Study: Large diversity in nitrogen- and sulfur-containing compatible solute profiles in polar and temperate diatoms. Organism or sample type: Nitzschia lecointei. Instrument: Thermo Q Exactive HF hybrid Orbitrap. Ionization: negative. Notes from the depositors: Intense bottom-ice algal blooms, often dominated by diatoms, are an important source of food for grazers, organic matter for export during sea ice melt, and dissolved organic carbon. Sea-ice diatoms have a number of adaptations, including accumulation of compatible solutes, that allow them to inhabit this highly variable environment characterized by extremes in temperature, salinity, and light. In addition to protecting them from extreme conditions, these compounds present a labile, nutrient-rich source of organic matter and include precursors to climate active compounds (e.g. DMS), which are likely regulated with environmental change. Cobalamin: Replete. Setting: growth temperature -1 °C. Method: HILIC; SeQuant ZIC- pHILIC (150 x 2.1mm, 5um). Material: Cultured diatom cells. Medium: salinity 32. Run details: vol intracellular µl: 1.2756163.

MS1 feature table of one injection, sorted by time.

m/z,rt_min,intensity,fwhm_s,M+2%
87.008,0.59,1.2e5,9,-
109.941,0.59,1.0e5,7,-
87.019,0.59,9.6e4,6,-
227.559,0.63,2.0e5,16,-
171.138,0.64,1.8e5,56,-
227.554,0.66,2.0e5,9,-
61.016,0.67,4.3e5,14,-
111.019,0.67,1.4e5,15,-
60.869,0.69,7.0e5,17,-
60.974,0.69,1.2e5,10,-
132.056,0.70,6.3e5,4,-
120.056,0.70,5.0e5,4,-
118.040,0.70,2.9e5,9,-
60.979,0.72,2.5e5,20,-
61.027,0.72,2.2e5,9,-
124.051,0.72,1.8e5,9,-
138.066,0.72,1.5e5,7,-
80.011,0.75,1.1e5,4,-
89.023,0.77,1.2e5,15,-
82.040,0.78,7.1e5,9,-
148.051,0.78,1.9e5,14,-
97.040,0.78,1.1e5,6,-
227.201,0.78,1.1e5,22,-
137.940,0.81,1.3e5,26,-
227.550,0.83,1.9e5,9,-
239.140,0.84,1.0e5,21,-
61.115,0.88,5.9e5,7,-
164.035,0.88,1.4e5,25,-
146.965,0.89,4.0e5,51,-
129.091,0.94,1.0e5,12,-
133.051,0.95,7.0e5,3,-
120.056,0.95,6.2e5,5,-
105.045,0.95,6.1e5,4,-
123.055,0.95,5.8e5,3,-
82.029,0.95,5.8e5,4,-
121.051,0.95,5.6e5,4,-
136.051,0.95,5.6e5,4,-
131.035,0.95,5.6e5,4,-
163.062,0.95,5.3e5,4,-
150.066,0.95,5.2e5,5,-
118.040,0.95,5.2e5,4,-
130.040,0.95,5.0e5,4,-
148.051,0.95,4.6e5,5,-
111.055,0.95,4.0e5,4,-
157.051,0.95,3.9e5,3,-
124.051,0.95,3.7e5,5,-
95.024,0.95,3.4e5,6,-
111.019,0.95,1.9e5,7,-
102.055,0.95,1.7e5,62,-
115.039,0.95,1.1e5,14,-
227.546,0.98,2.1e5,20,-
61.115,1.00,6.7e5,6,-
60.967,1.00,6.5e5,12,-
60.869,1.00,6.3e5,5,-
61.017,1.00,4.5e5,16,-
60.979,1.01,2.2e5,31,-
60.982,1.05,6.8e5,6,-
60.957,1.08,2.4e5,6,-
71.013,1.12,1.9e5,19,-
136.051,1.14,4.9e5,6,-
114.019,1.14,2.2e5,15,-
60.974,1.15,1.9e5,6,-
61.010,1.15,1.7e5,33,-
87.019,1.15,8.2e4,9,-
301.804,1.17,9.0e4,8,-
148.051,1.18,4.5e5,19,-
123.055,1.18,4.3e5,9,-
81.045,1.18,4.2e5,8,-
111.055,1.18,4.1e5,14,-
99.019,1.18,3.7e5,15,-
122.035,1.18,3.3e5,9,-
138.066,1.18,3.1e5,9,-
107.024,1.18,3.1e5,22,-
65.997,1.18,3.0e5,12,-
162.067,1.18,2.6e5,5,-
134.071,1.18,2.3e5,6,-
177.078,1.18,2.0e5,9,-
111.019,1.18,1.4e5,9,-
214.080,1.21,3.1e5,23,-
60.979,1.23,2.9e5,20,-
87.008,1.23,9.9e4,6,-
122.967,1.23,7.5e4,6,-
61.115,1.25,7.0e5,7,-
227.540,1.25,2.0e5,32,-
239.140,1.25,1.3e5,7,-
61.010,1.26,1.5e5,8,-
130.040,1.28,6.4e5,6,-
105.045,1.28,4.7e5,19,-
116.024,1.28,2.0e5,11,-
161.083,1.28,1.6e5,11,-
202.073,1.28,1.4e5,5,-
277.145,1.28,1.2e5,9,-
101.023,1.29,1.0e5,24,-
171.067,1.31,4.7e5,9,-
68.013,1.31,4.3e5,17,-
107.043,1.31,4.3e5,6,-
159.067,1.31,3.5e5,17,-
122.035,1.31,3.2e5,10,-
95.024,1.31,3.1e5,4,-
96.056,1.31,2.3e5,26,-
167.057,1.31,1.1e5,9,-
135.055,1.31,1.0e5,8,-
163.062,1.32,4.8e5,10,-
134.035,1.32,4.0e5,24,-
118.040,1.32,3.9e5,15,-
137.940,1.32,1.3e5,30,-
235.121,1.34,8.3e4,10,-
121.051,1.38,6.2e5,5,-
131.035,1.38,5.4e5,12,-
136.051,1.38,5.2e5,9,-
82.029,1.38,5.1e5,12,-
186.078,1.38,4.3e5,12,-
150.066,1.38,4.3e5,15,-
157.051,1.38,4.2e5,20,-
162.067,1.38,2.5e5,17,-
108.056,1.38,2.5e5,6,-
108.019,1.38,2.0e5,6,-
134.071,1.38,1.9e5,6,-
119.060,1.38,1.3e5,8,-
111.019,1.38,1.1e5,13,-
60.869,1.40,6.7e5,20,-
61.115,1.40,5.8e5,8,-
65.997,1.42,2.7e5,12,-
227.537,1.42,1.9e5,15,-
61.115,1.45,6.9e5,6,-
89.023,1.46,1.1e5,11,-
61.010,1.49,1.2e5,8,-
61.005,1.51,2.0e5,6,-
146.965,1.53,4.6e5,39,-
339.905,1.54,2.1e5,60,-
61.027,1.57,2.6e5,24,-
201.906,1.57,7.9e4,7,-
138.910,1.60,1.1e5,11,-
148.952,1.60,8.2e4,7,-
60.957,1.63,3.2e5,31,-
239.140,1.65,1.4e5,13,-
268.983,1.66,3.3e5,5,-
568.404,1.66,2.3e5,5,-
60.978,1.66,1.9e5,27,-
227.534,1.66,1.9e5,21,-
312.974,1.66,1.8e5,5,-
474.967,1.66,1.7e5,4,-
61.017,1.68,4.7e5,27,-
265.148,1.68,4.5e5,8,-
311.169,1.68,3.3e5,11,-
325.185,1.68,2.2e5,17,-
65.997,1.68,1.8e5,9,-
297.153,1.70,2.9e5,5,-
61.115,1.71,7.0e5,14,-
72.008,1.71,1.4e5,13,-
159.067,1.71,1.4e5,9,-
115.003,1.71,8.6e4,6,-
76.969,1.73,6.2e5,129,-
61.003,1.73,3.5e5,8,-
110.035,1.73,1.6e5,10,-
134.987,1.73,1.4e5,5,-
87.008,1.73,1.1e5,18,-
206.163,1.74,1.1e5,19,-
301.218,1.76,2.7e5,6,-
253.218,1.79,3.7e5,9,-
61.027,1.79,2.9e5,32,-
277.145,1.80,3.5e5,6,-
261.186,1.80,1.4e5,5,-
240.828,1.80,1.4e5,6,-
273.186,1.80,1.4e5,5,-
240.822,1.80,9.5e4,5,-
118.992,1.82,7.2e5,7,-
329.176,1.82,5.3e5,8,-
60.947,1.82,4.7e5,5,-
225.186,1.82,4.1e5,6,-
61.036,1.82,3.2e5,12,-
203.180,1.82,2.5e5,5,-
322.244,1.82,2.4e5,5,-
289.181,1.82,2.2e5,5,-
336.225,1.82,9.3e4,14,-
293.176,1.83,6.6e5,13,-
61.115,1.83,6.3e5,5,-
269.213,1.83,4.0e5,10,-
284.268,1.83,2.9e5,76,-
287.166,1.83,2.8e5,6,-
299.202,1.83,2.5e5,11,-
71.013,1.83,1.7e5,15,-
235.170,1.83,1.6e5,14,-
146.024,1.83,1.1e5,11,-
295.192,1.85,3.3e5,7,-
61.005,1.85,2.4e5,19,-
115.003,1.85,1.1e5,15,-
291.197,1.86,4.2e5,8,-
297.171,1.86,3.0e5,6,-
241.181,1.86,3.0e5,4,-
217.160,1.86,2.2e5,6,-
275.166,1.86,2.2e5,6,-
144.056,1.86,2.0e5,13,-
348.190,1.86,1.6e5,15,-
273.150,1.86,1.3e5,9,-
363.219,1.86,1.1e5,4,-
347.223,1.88,3.2e5,8,-
401.088,1.88,2.1e5,4,-
61.998,1.88,2.0e5,8,-
319.156,1.88,1.9e5,6,-
134.894,1.89,3.3e5,18,-
61.027,1.89,3.0e5,11,-
267.197,1.89,2.6e5,12,-
551.254,1.89,2.2e5,7,-
367.249,1.89,2.1e5,6,-
412.198,1.89,1.2e5,6,-
134.071,1.89,9.0e4,5,-
185.154,1.91,5.7e5,7,-
307.192,1.91,3.7e5,10,-
183.138,1.91,2.4e5,5,-
549.238,1.91,2.0e5,6,-
227.527,1.91,2.0e5,14,-
319.228,1.91,1.7e5,11,-
233.155,1.91,1.5e5,19,-
271.228,1.91,1.5e5,7,-
129.055,1.91,9.8e4,5,-
60.967,1.92,6.6e5,16,-
547.223,1.92,5.6e5,7,-
61.017,1.92,4.9e5,9,-
247.134,1.92,3.7e5,4,-
124.051,1.92,1.3e5,5,-
305.176,1.92,1.2e5,5,-
137.940,1.92,9.9e4,10,-
118.040,1.94,3.4e5,6,-
265.181,1.94,3.3e5,10,-
335.223,1.94,3.1e5,8,-
359.223,1.94,3.0e5,14,-
186.078,1.94,2.3e5,15,-
245.155,1.94,2.0e5,5,-
315.254,1.94,1.9e5,7,-
235.134,1.94,1.4e5,5,-
321.171,1.94,1.2e5,12,-
173.118,1.95,4.3e5,5,-
186.154,1.95,3.4e5,5,-
283.192,1.95,2.3e5,7,-
323.187,1.95,2.1e5,12,-
243.197,1.95,1.5e5,6,-
61.115,1.97,7.1e5,10,-
60.869,1.97,7.0e5,33,-
130.040,1.97,4.3e5,16,-
131.035,1.97,3.3e5,18,-
61.017,1.97,2.8e5,10,-
281.176,1.97,2.8e5,8,-
249.150,1.97,1.8e5,7,-
589.234,1.97,1.7e5,9,-
239.140,1.97,1.4e5,4,-
169.123,1.97,1.2e5,4,-
198.078,1.97,9.6e4,7,-
363.182,1.98,5.1e5,12,-
499.223,1.98,3.2e5,6,-
353.234,2.00,4.2e5,10,-
313.239,2.00,1.8e5,11,-
214.081,2.01,4.3e5,9,-
177.092,2.01,3.9e5,7,-
221.118,2.01,3.5e5,6,-
354.235,2.01,2.0e5,9,-
345.171,2.01,1.3e5,18,-
123.901,2.01,1.2e5,8,-
213.149,2.01,1.0e5,8,-
199.134,2.03,4.2e5,15,-
428.193,2.03,2.6e5,8,-
159.102,2.03,1.9e5,11,-
118.926,2.03,1.2e5,5,-
291.161,2.03,1.1e5,5,-
283.637,2.03,9.2e4,31,-
145.051,2.06,6.6e5,5,-
120.056,2.06,6.3e5,4,-
81.045,2.06,5.9e5,4,-
148.051,2.06,5.7e5,6,-
163.062,2.06,5.6e5,8,-
105.045,2.06,5.1e5,9,-
82.029,2.06,4.6e5,5,-
121.051,2.06,4.4e5,15,-
111.055,2.06,4.4e5,13,-
110.035,2.06,4.2e5,8,-
136.051,2.06,4.2e5,6,-
171.067,2.06,4.1e5,5,-
133.051,2.06,4.0e5,11,-
123.055,2.06,4.0e5,7,-
147.067,2.06,3.8e5,11,-
157.051,2.06,3.6e5,17,-
95.024,2.06,3.2e5,7,-
124.051,2.06,2.9e5,8,-
122.035,2.06,2.8e5,8,-
96.056,2.06,2.7e5,12,-
138.066,2.06,2.6e5,11,-
175.062,2.06,2.5e5,12,-
162.067,2.06,2.4e5,14,-
177.078,2.06,2.4e5,16,-
173.083,2.06,2.0e5,21,-
193.087,2.06,2.0e5,5,-
107.024,2.06,2.0e5,27,-
149.046,2.06,1.9e5,11,-
471.191,2.06,1.7e5,7,-
206.163,2.06,1.1e5,15,-
61.115,2.07,6.6e5,5,-
283.156,2.07,4.1e5,10,-
207.102,2.07,4.0e5,6,-
150.066,2.07,3.3e5,9,-
72.008,2.07,1.5e5,12,-
100.985,2.07,1.4e5,32,-
112.985,2.09,3.1e5,6,-
169.086,2.09,2.0e5,9,-
207.012,2.09,1.9e5,8,-
117.018,2.09,1.1e5,20,-
127.112,2.11,2.3e5,5,-
227.528,2.11,1.9e5,20,-
364.186,2.11,9.5e4,5,-
99.019,2.12,2.4e5,5,-
295.155,2.14,3.3e5,12,-
195.102,2.14,2.3e5,13,-
205.123,2.14,2.3e5,6,-
293.140,2.14,1.8e5,19,-
382.196,2.14,9.5e4,6,-
215.165,2.14,9.0e4,6,-
327.218,2.15,2.4e5,12,-
339.182,2.15,1.8e5,7,-
639.233,2.15,1.4e5,7,-
90.970,2.15,8.3e4,5,-
89.042,2.17,1.5e5,6,-
239.140,2.17,1.1e5,9,-
128.034,2.18,1.3e5,21,-
149.096,2.18,9.5e4,8,-
60.967,2.20,4.9e5,10,-
251.129,2.20,4.4e5,9,-
61.017,2.20,3.2e5,14,-
145.086,2.20,2.7e5,6,-
185.118,2.20,1.4e5,12,-
61.998,2.20,1.4e5,6,-
483.261,2.21,3.5e5,6,-
233.118,2.21,3.3e5,8,-
366.201,2.23,4.0e5,7,-
623.238,2.23,3.3e5,8,-
141.091,2.23,1.2e5,13,-
137.023,2.24,4.9e5,6,-
181.087,2.24,2.6e5,9,-
379.177,2.24,1.8e5,24,-
129.055,2.24,1.8e5,23,-
179.034,2.24,1.7e5,6,-
171.012,2.26,3.9e5,23,-
180.033,2.26,2.7e5,8,-
114.019,2.26,1.5e5,14,-
521.170,2.26,1.3e5,6,-
61.115,2.27,6.7e5,14,-
82.040,2.27,6.2e5,5,-
92.024,2.27,3.8e5,6,-
99.019,2.27,2.6e5,4,-
65.997,2.27,2.5e5,8,-
624.242,2.27,1.6e5,9,-
173.118,2.27,1.3e5,7,-
367.213,2.29,4.7e5,10,-
183.102,2.29,1.3e5,6,-
89.023,2.29,1.2e5,6,-
60.979,2.30,2.3e5,38,-
101.023,2.30,1.4e5,15,-
242.176,2.32,5.3e5,7,-
60.974,2.32,1.4e5,12,-
149.060,2.32,7.5e4,6,-
171.102,2.33,5.5e5,23,-
239.129,2.33,2.8e5,7,-
138.019,2.33,2.0e5,7,-
71.013,2.33,1.6e5,12,-
383.096,2.35,4.6e5,7,-
154.087,2.37,2.5e5,16,-
137.940,2.37,1.1e5,11,-
60.957,2.38,2.3e5,20,-
163.076,2.38,1.6e5,9,-
95.024,2.38,1.2e5,6,-
100.039,2.38,1.1e5,28,-
146.965,2.40,2.4e5,35,-
153.055,2.40,1.1e5,5,-
167.071,2.41,1.2e5,23,-
167.057,2.41,9.0e4,7,-
65.013,2.44,3.4e5,11,-
147.067,2.44,2.0e5,7,-
124.051,2.44,1.8e5,14,-
138.066,2.44,1.8e5,6,-
293.177,2.44,1.2e5,8,-
169.008,2.46,2.3e5,5,-
499.256,2.46,2.0e5,10,-
131.070,2.47,4.2e5,6,-
61.017,2.47,2.9e5,9,-
84.008,2.47,1.4e5,40,-
99.925,2.47,1.1e5,33,-
87.008,2.47,8.0e4,7,-
318.102,2.49,6.3e5,7,-
60.869,2.49,6.3e5,11,-
227.524,2.49,2.0e5,31,-
189.113,2.49,1.7e5,6,-
235.121,2.49,1.2e5,6,-
115.039,2.50,1.8e5,9,-
88.003,2.50,1.4e5,43,-
135.044,2.52,3.3e5,6,-
623.239,2.52,1.2e5,8,-
159.102,2.52,9.2e4,6,-
117.018,2.55,1.4e5,15,-
227.202,2.55,1.3e5,16,-
151.039,2.55,9.8e4,10,-
384.211,2.55,9.7e4,4,-
121.051,2.57,4.4e5,6,-
